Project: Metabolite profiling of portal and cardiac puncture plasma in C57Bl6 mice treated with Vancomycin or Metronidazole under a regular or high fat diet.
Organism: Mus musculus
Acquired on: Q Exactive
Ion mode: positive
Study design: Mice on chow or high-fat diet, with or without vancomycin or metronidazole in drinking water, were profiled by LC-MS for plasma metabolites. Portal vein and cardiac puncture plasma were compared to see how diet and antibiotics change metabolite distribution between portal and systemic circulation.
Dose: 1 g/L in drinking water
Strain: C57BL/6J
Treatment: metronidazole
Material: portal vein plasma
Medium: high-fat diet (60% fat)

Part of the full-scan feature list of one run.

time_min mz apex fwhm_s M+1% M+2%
1.90 158.153 2.1e6 2 6 -
1.90 267.118 1.9e6 2 14 -
1.90 95.085 1.8e6 1 - -
1.90 167.069 1.1e6 4 - -
1.90 100.075 7.4e5 2 - -
1.90 219.121 6.0e5 3 - -
1.90 258.205 5.5e5 3 - -
1.90 212.090 5.4e5 6 - -
1.90 71.085 3.9e5 2 - -
1.90 387.199 3.7e5 3 - -
1.90 97.064 3.6e5 3 - -
1.90 427.229 3.3e5 2 - -
1.90 85.028 2.9e5 3 - -
1.90 494.189 2.6e5 3 - -
1.90 473.271 2.3e5 2 - -
1.90 174.054 2.3e5 5 - -
1.90 107.048 2.1e5 2 - -
1.91 319.282 1.6e6 2 22 -
1.91 209.116 8.3e5 7 - -
1.91 219.075 7.0e5 2 - -
1.91 431.203 3.6e5 2 - -
1.91 188.070 3.3e5 2 - -
1.91 389.131 2.8e5 4 - -
1.91 448.230 2.6e5 4 - -
1.91 413.214 2.4e5 3 - -
1.91 160.047 2.2e5 2 - -
1.91 336.308 2.8e6 2 22 -
1.91 209.077 1.9e6 2 - -
1.91 232.153 1.7e6 2 - -
1.91 258.168 1.2e6 2 - -
1.91 81.069 1.1e6 3 - -
1.91 118.064 1.0e6 6 - -
1.91 313.160 7.7e5 2 - -
1.91 393.162 6.1e5 2 18 -
1.91 127.111 5.7e5 2 - -
1.91 79.054 5.0e5 2 - -
1.91 251.101 4.8e5 2 - -
1.91 359.204 3.7e5 2 - -
1.91 157.121 3.6e5 4 - -
1.91 647.153 3.6e5 1 - -
1.91 401.250 2.9e5 2 - -
1.91 343.126 2.6e5 1 - -
1.91 414.171 1.1e6 2 - -
1.91 105.069 1.0e6 3 - -
1.91 237.147 8.6e5 2 - -
1.91 432.182 8.1e5 2 - -
1.91 125.059 7.1e5 2 - -
1.91 336.323 5.6e5 2 - -
1.91 133.064 5.5e5 2 - -
1.91 158.059 5.0e5 2 - -
1.91 210.111 3.9e5 2 - -
1.91 299.145 3.9e5 2 - -
1.91 346.165 3.7e5 2 - -
1.91 191.106 3.5e5 4 - -
1.91 345.188 2.8e5 1 - -
1.91 387.235 2.7e5 2 - -
1.91 331.163 2.7e5 2 - -
1.91 174.083 2.7e5 2 - -
1.91 160.044 2.4e5 1 - -
1.91 403.147 2.2e5 2 - -
1.91 257.162 2.1e5 1 - -
1.92 195.101 2.6e6 2 13 -
1.92 177.090 2.3e6 2 11 -
1.92 76.272 1.5e6 1 - -
1.92 731.521 7.4e5 1 - -
1.92 233.173 7.2e5 2 - -
1.92 257.137 6.2e5 6 - -
1.92 422.381 4.8e5 2 - -
1.92 386.140 4.7e5 3 - -
1.92 149.095 4.4e5 2 - -
1.92 709.448 2.7e5 3 - -
1.92 377.323 2.7e5 1 - -
1.92 277.162 2.2e6 2 17 -
1.92 408.365 1.1e6 2 24 -
1.92 294.189 8.9e5 2 - -
1.92 166.085 8.5e5 2 - -
1.92 394.350 8.2e5 3 16 -
1.92 247.189 5.9e5 3 - -
1.92 256.225 4.6e5 2 - -
1.92 302.230 4.3e5 3 - -
1.92 215.163 4.1e5 2 - -
1.92 347.157 4.0e5 3 - -
1.92 344.094 3.9e5 1 - -
1.92 198.111 3.2e5 3 - -
1.92 472.225 3.2e5 2 - -
1.92 167.046 2.5e5 2 - -
1.92 270.205 2.2e5 2 - -
1.93 380.334 1.5e6 2 26 -
1.93 234.132 1.3e6 2 - -
1.93 289.162 1.1e6 2 16 -
1.93 700.566 7.8e5 2 65 -
1.93 139.075 7.6e5 7 - -
1.93 738.528 7.1e5 2 55 -
1.93 452.391 5.7e5 2 - -
1.93 242.210 5.2e5 3 - -
1.93 482.402 3.9e5 2 - -
1.93 175.147 2.7e5 2 - -
1.93 734.571 2.7e5 1 - -
1.93 494.226 2.5e5 2 - -
1.93 179.142 2.1e5 2 - -
